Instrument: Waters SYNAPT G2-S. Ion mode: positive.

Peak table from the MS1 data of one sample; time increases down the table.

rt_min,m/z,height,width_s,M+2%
1.20,390.313,2.1e3,36,-
1.20,789.610,1.4e3,14,-
1.24,271.153,3.3e3,8,-
1.24,164.128,1.8e3,85,-
1.24,693.621,1.7e3,56,-
1.27,584.474,3.0e3,19,-
1.27,496.420,2.9e3,13,-
1.27,785.487,2.5e3,104,-
1.27,628.500,2.3e3,47,-
1.27,123.044,1.3e3,15,-
1.31,503.308,2.4e3,62,-
1.31,749.522,1.5e3,30,-
1.31,132.102,1.5e3,30,-
1.34,316.264,1.7e3,83,-
1.34,778.544,1.5e3,9,-
1.34,321.130,1.3e3,15,-
1.39,409.182,1.9e3,62,-
1.42,594.945,2.2e3,130,-
1.42,691.487,2.0e3,15,-
1.42,675.515,1.8e3,40,-
1.42,333.147,1.6e3,38,-
1.42,106.065,1.6e3,36,-
1.42,195.150,1.5e3,34,-
1.42,227.176,1.4e3,19,-
1.45,374.303,4.7e3,10,-
1.45,563.405,2.4e3,25,-
1.45,391.284,1.5e3,25,-
1.49,906.684,2.3e3,66,-
1.49,621.440,2.1e3,85,-
1.49,669.947,1.8e3,23,-
1.49,763.471,1.5e3,51,-
1.49,437.234,1.5e3,21,-
1.49,325.271,1.4e3,10,-
1.49,543.840,1.3e3,23,-
1.49,351.099,1.3e3,25,-
1.52,603.440,2.2e3,89,-
1.52,651.469,1.8e3,60,-
1.56,730.498,1.9e3,68,-
1.56,465.340,1.6e3,21,-
1.56,353.265,1.5e3,34,-
1.59,548.393,1.8e3,64,-
1.59,673.485,1.8e3,23,-
1.63,577.410,1.7e3,15,-
1.63,144.982,1.3e3,15,-
1.66,660.437,2.7e3,104,-
1.66,617.458,1.9e3,30,-
1.66,360.324,1.4e3,19,-
1.69,551.346,2.5e3,32,-
1.69,676.421,1.8e3,121,-
1.69,303.143,1.7e3,21,-
1.69,648.380,1.7e3,23,-
1.69,471.332,1.6e3,23,-
1.69,340.259,1.5e3,83,-
1.74,876.531,1.9e3,76,-
1.74,385.178,1.8e3,47,-
1.74,662.462,1.8e3,56,-
1.74,533.384,1.7e3,45,-
1.77,570.458,1.5e3,19,-
1.77,568.477,1.3e3,15,-
1.81,483.370,2.3e3,13,-
1.81,766.535,2.2e3,43,-
1.81,333.146,2.0e3,36,-
1.81,97.076,1.7e3,30,-
1.81,612.504,1.7e3,79,-
1.81,737.262,1.6e3,64,-
1.84,691.492,3.0e3,71,-
1.84,1129.686,1.7e3,60,-
1.84,262.113,1.5e3,25,-
1.84,310.235,1.5e3,14,-
1.88,400.378,5.5e3,10,-
1.88,376.318,3.6e3,16,-
1.88,256.263,3.2e3,13,-
1.88,778.548,2.1e3,79,-
1.88,591.435,1.9e3,40,-
1.88,482.860,1.9e3,38,-
1.88,584.474,1.7e3,22,-
1.88,685.565,1.6e3,19,-
1.88,121.029,1.4e3,19,-
1.91,670.449,1.9e3,32,-
1.91,513.888,1.8e3,23,-
1.91,788.476,1.7e3,47,-
1.95,604.354,2.4e3,119,-
1.95,689.426,2.1e3,83,-
1.95,784.488,1.9e3,19,-
1.95,684.478,1.8e3,11,-
1.95,832.504,1.7e3,29,-
1.95,106.065,1.5e3,15,-
1.95,604.411,1.5e3,11,-
1.95,391.284,1.5e3,12,-
1.98,283.282,2.0e3,34,-
1.98,789.612,1.9e3,45,-
1.98,573.859,1.4e3,10,-
1.98,171.149,1.4e3,21,-
2.01,527.386,2.1e3,21,-
2.01,465.338,2.0e3,29,-
2.01,468.388,1.5e3,21,-
2.06,964.583,1.9e3,60,-
2.09,589.479,1.8e3,45,-
2.13,431.240,2.2e3,94,-
2.13,937.571,2.0e3,27,-
2.13,714.476,1.9e3,17,-
2.13,698.435,1.6e3,32,-
2.13,303.143,1.5e3,17,-
2.16,849.517,2.1e3,11,-
2.16,771.051,1.9e3,38,-
2.16,416.373,1.8e3,25,-
2.16,614.939,1.5e3,19,-
2.16,741.958,1.4e3,23,-
2.20,610.383,2.2e3,51,-
2.20,750.516,2.2e3,19,-
2.20,1041.634,2.1e3,130,-
2.20,609.281,2.0e3,71,-
2.20,260.093,1.8e3,53,-
2.20,821.572,1.7e3,47,-
2.20,470.332,1.6e3,32,-
2.20,276.170,1.5e3,17,-
2.23,905.677,3.3e3,28,-
2.23,707.490,2.3e3,143,-
2.23,689.429,1.9e3,15,-
2.23,675.515,1.9e3,23,-
2.23,969.651,1.8e3,19,-
2.23,660.939,1.7e3,19,-
2.23,736.487,1.7e3,21,-
2.27,730.496,2.3e3,34,-
2.27,677.467,2.2e3,19,-
2.27,225.179,2.0e3,84,-
2.27,800.058,1.8e3,71,-
2.27,391.283,1.5e3,10,-
2.30,623.888,2.1e3,64,-
2.30,588.370,1.4e3,17,-
2.33,716.438,1.8e3,15,-
2.33,1113.676,1.5e3,15,-
2.37,503.305,2.2e3,9,-
2.37,670.470,1.5e3,23,-
2.37,929.667,1.4e3,11,-
2.41,836.589,2.0e3,78,-
2.41,161.096,1.8e3,23,-
2.41,584.474,1.7e3,32,-
2.45,505.377,2.2e3,19,-
2.45,592.925,1.9e3,56,-
2.45,650.967,1.7e3,15,-
2.48,560.520,1.8e3,15,-
2.52,1145.757,2.9e3,112,-
2.52,527.387,2.3e3,21,-
2.52,538.520,1.7e3,23,-
2.55,588.501,1.3e4,30,-
2.55,589.469,2.7e3,26,-
2.55,556.443,2.4e3,19,-
2.55,662.461,2.3e3,15,-
2.55,872.544,1.8e3,10,-
2.55,1173.805,1.7e3,13,-
2.55,549.487,1.7e3,25,-
2.55,481.262,1.6e3,21,-
2.55,828.516,1.5e3,13,-
2.59,161.027,1.1e4,21,-
2.59,574.485,4.0e3,28,-
2.59,616.532,3.8e3,21,-
2.59,89.005,3.1e3,21,-
2.59,516.306,3.0e3,16,-
2.59,563.406,2.8e3,29,-
2.59,538.433,2.6e3,23,-
2.59,503.328,1.8e3,32,-
2.59,425.324,1.3e3,26,-
2.62,546.454,1.4e4,28,-
2.62,559.450,6.7e3,30,-
2.62,602.481,3.9e3,28,-
2.62,672.529,2.4e3,60,-
2.62,577.334,2.4e3,23,-
2.62,614.517,2.1e3,19,-
2.62,256.263,1.8e3,27,-
2.65,553.336,8.6e3,27,-
2.65,516.384,7.7e3,17,-
2.65,588.466,5.8e3,30,-
2.65,115.021,3.8e3,21,-
2.65,55.018,3.7e3,21,-
2.65,516.298,3.0e3,32,-
2.65,575.492,2.8e3,38,-
2.65,1129.686,2.0e3,28,-
2.65,1146.760,1.9e3,27,-
2.65,437.235,1.7e3,34,-
2.69,537.431,5.4e3,25,-
2.69,538.539,3.8e3,38,-
2.73,731.423,4.4e3,32,-
2.73,1199.840,2.6e3,29,-
2.73,660.438,2.4e3,25,-
2.73,554.462,1.9e3,21,-
2.73,849.519,1.7e3,34,-
2.77,1173.805,2.1e3,10,-
2.80,503.307,2.4e3,40,-
2.80,409.183,2.0e3,40,-
2.80,547.337,1.8e3,13,-
2.80,828.515,1.6e3,16,-
2.84,800.058,1.6e3,13,-
2.91,551.344,1.9e3,34,-
2.91,453.210,1.9e3,36,-
2.94,105.070,1.8e3,36,-
2.94,252.144,1.8e3,34,-
2.94,546.400,1.7e3,23,-
2.97,512.415,1.8e3,26,-
2.97,121.028,1.7e3,16,-
2.97,283.282,1.5e3,17,-
3.01,706.439,1.9e3,26,-
3.01,920.553,1.9e3,15,-
3.01,881.597,1.9e3,32,-
3.01,161.096,1.8e3,23,-
3.01,929.671,1.6e3,28,-
3.04,297.240,2.6e3,75,-
3.04,455.338,2.2e3,23,-
3.04,684.427,2.1e3,19,-
3.04,283.176,1.5e3,11,-
3.09,501.339,2.9e3,68,-
3.09,381.252,2.5e3,60,-
3.09,689.427,2.2e3,40,-
3.09,158.096,1.9e3,21,-
3.09,195.149,1.6e3,11,-
3.12,309.204,2.6e3,90,-
3.16,409.279,2.5e3,15,-
3.16,336.129,2.1e3,40,-
3.16,857.483,2.0e3,11,-
3.23,552.332,2.1e3,23,-
3.23,683.500,1.7e3,34,-
3.23,174.128,1.7e3,23,-
3.26,766.534,2.3e3,43,-
3.29,464.835,2.7e3,36,-
3.29,1190.787,2.2e3,16,-
3.33,684.477,2.1e3,49,-
3.36,727.952,2.7e3,21,-
3.36,662.414,2.2e3,15,-
3.41,937.570,2.6e3,64,-
3.41,1172.709,2.6e3,15,-
3.41,338.231,2.5e3,56,-
3.41,625.921,2.4e3,106,-
3.41,760.462,2.2e3,15,-
3.41,909.554,2.0e3,38,-
3.44,793.551,2.9e3,40,-
3.44,672.527,2.4e3,25,-
3.44,691.961,2.3e3,17,-
3.44,642.517,2.2e3,43,-
3.44,493.349,2.1e3,34,-
3.48,647.934,2.8e3,166,-
3.48,749.462,2.5e3,34,-
3.48,752.517,2.3e3,19,-
3.48,632.395,2.3e3,89,-
3.48,1069.649,2.1e3,75,-
3.48,717.508,2.1e3,15,-
3.51,831.573,2.6e3,25,-
3.51,654.411,2.5e3,58,-
3.51,661.959,2.2e3,36,-
3.51,920.557,2.1e3,32,-
3.55,722.505,5.1e3,47,-
3.55,750.519,4.6e3,40,-
3.55,965.717,3.9e3,132,-
3.55,1085.754,3.5e3,96,-
3.55,778.548,2.9e3,67,-
3.55,503.309,2.9e3,40,-
3.55,695.497,2.8e3,73,-
3.55,1085.660,2.5e3,160,-
3.55,547.338,2.4e3,12,-
3.58,707.490,1.0e4,19,-
3.58,327.078,7.7e3,19,-
3.58,766.551,7.5e3,14,-
3.58,638.608,5.1e3,47,-
3.58,660.437,3.5e3,43,-
3.58,771.051,3.0e3,95,-
3.58,592.927,2.9e3,47,-
3.58,669.947,2.8e3,123,-
3.58,426.218,2.6e3,75,-
3.58,584.474,2.6e3,21,-
3.58,997.605,2.3e3,16,-
3.61,708.501,1.5e4,15,-
3.61,383.141,1.4e4,14,-
3.61,680.480,1.2e4,17,-
3.61,775.553,9.9e3,23,-
3.61,731.493,7.8e3,21,-
3.61,759.522,7.2e3,14,-
3.61,773.537,5.5e3,19,-
3.61,857.482,5.1e3,14,-
3.61,787.553,4.4e3,14,-
3.61,999.551,4.4e3,12,-
3.61,1101.730,4.4e3,107,-
3.61,504.873,3.9e3,79,-
3.65,551.329,1.1e4,17,-
3.65,518.889,8.9e3,91,-
3.65,562.915,8.6e3,119,-
3.65,755.532,8.1e3,100,-
3.65,906.693,4.6e3,105,-
3.65,1009.744,4.4e3,104,-
3.65,721.501,4.2e3,14,-
3.65,694.497,3.9e3,8,-
3.65,1173.806,3.6e3,108,-
3.65,1129.780,3.5e3,97,-
3.65,714.477,3.5e3,157,-
3.65,455.338,3.1e3,64,-
3.65,784.490,2.7e3,47,-
3.65,621.441,2.7e3,58,-
3.65,250.178,2.5e3,115,-
3.68,1081.801,1.2e4,103,-
3.68,711.505,1.2e4,758,-
3.68,1145.756,5.1e3,89,-
3.68,1038.777,4.5e3,98,-
3.68,1141.823,4.4e3,100,-
3.68,1053.770,4.2e3,126,-
3.68,1185.848,4.0e3,96,-
3.68,881.600,3.9e3,27,-
3.68,612.504,3.4e3,132,-
3.68,538.520,2.9e3,17,-
3.68,815.588,2.8e3,29,-
3.68,568.477,2.8e3,83,-
3.68,614.485,2.4e3,19,-
3.68,879.611,2.4e3,26,-
3.72,312.326,1.1e4,13,-
3.72,949.721,1.1e4,113,-
3.72,458.275,6.8e3,311,-
3.72,1126.830,4.8e3,98,-
3.72,997.700,3.3e3,104,-
3.72,420.317,3.1e3,47,-
3.72,709.497,2.9e3,13,-
3.72,503.329,2.9e3,62,-
3.72,513.888,2.2e3,21,-
3.76,540.902,9.0e3,121,-
3.76,527.903,8.2e3,121,-
3.76,606.941,6.1e3,125,-
3.76,638.972,5.3e3,108,-
3.76,1170.856,4.9e3,90,-
3.76,1189.784,4.6e3,84,-
3.76,505.890,3.8e3,119,-
3.76,836.589,3.7e3,75,-
3.76,1102.733,3.1e3,36,-
3.76,548.393,3.0e3,104,-
3.76,800.060,2.9e3,17,-
3.76,391.284,2.6e3,130,-
3.76,670.449,2.4e3,19,-
3.76,536.403,2.4e3,23,-
3.76,121.028,2.2e3,23,-
3.80,563.415,8.5e3,83,-
3.80,584.928,7.3e3,117,-
3.80,496.876,6.0e3,128,-
3.80,744.581,5.0e3,76,-
3.80,1057.704,4.7e3,94,-
3.80,953.674,2.7e3,19,-
3.80,623.888,2.3e3,17,-
3.83,303.304,5.9e3,77,-
3.83,1194.817,3.8e3,34,-
3.83,594.946,3.6e3,117,-
3.83,683.500,2.9e3,12,-
3.83,821.572,2.6e3,27,-
3.87,1169.854,1.1e4,100,-
3.87,629.456,4.9e3,224,-
3.87,626.421,2.7e3,19,-
3.87,411.310,2.5e3,29,-
3.87,300.290,2.2e3,12,-
3.87,383.313,2.2e3,23,-
3.90,756.534,4.3e3,87,-
3.90,587.464,2.8e3,34,-
3.90,657.542,2.7e3,12,-
3.93,905.692,1.2e4,136,-
3.93,772.613,1.1e4,121,-
3.93,642.520,5.4e3,62,-
3.93,734.522,5.0e3,87,-
3.93,727.025,4.9e3,108,-
3.93,513.386,4.4e3,99,-
3.93,799.558,4.3e3,113,-
3.93,789.611,3.5e3,93,-
3.93,877.664,3.4e3,89,-
3.93,650.968,3.1e3,110,-
3.93,655.469,3.0e3,23,-
3.93,837.572,2.8e3,15,-
3.93,701.566,2.7e3,38,-
3.93,548.613,2.7e3,34,-
3.93,547.337,2.7e3,19,-
3.93,275.164,2.6e3,130,-
3.93,865.624,2.5e3,40,-
3.93,760.465,2.4e3,21,-
3.97,670.470,5.2e3,91,-
3.97,616.959,4.8e3,87,-
3.97,558.416,4.2e3,67,-
3.97,740.573,3.8e3,166,-
3.97,857.600,3.7e3,132,-
3.97,577.480,3.1e3,36,-
3.97,625.921,2.6e3,19,-
3.97,533.383,2.5e3,32,-
3.97,590.426,2.3e3,29,-
3.97,528.376,2.2e3,24,-
3.97,165.138,2.2e3,34,-
4.00,1125.827,1.1e4,96,-
4.00,656.537,6.5e3,34,-
4.00,609.281,2.8e3,141,-
4.00,687.514,2.5e3,17,-
4.04,925.624,3.7e3,98,-
4.04,910.656,3.2e3,32,-
4.04,296.295,2.2e3,15,-
4.04,679.482,2.1e3,15,-
4.08,526.886,4.5e3,109,-
4.08,475.366,3.4e3,107,-
4.08,648.437,2.4e3,40,-
4.08,970.653,2.3e3,11,-
4.12,1013.677,4.2e3,102,-
4.12,1146.760,3.4e3,87,-
4.12,881.597,3.0e3,43,-
4.12,572.932,2.8e3,102,-
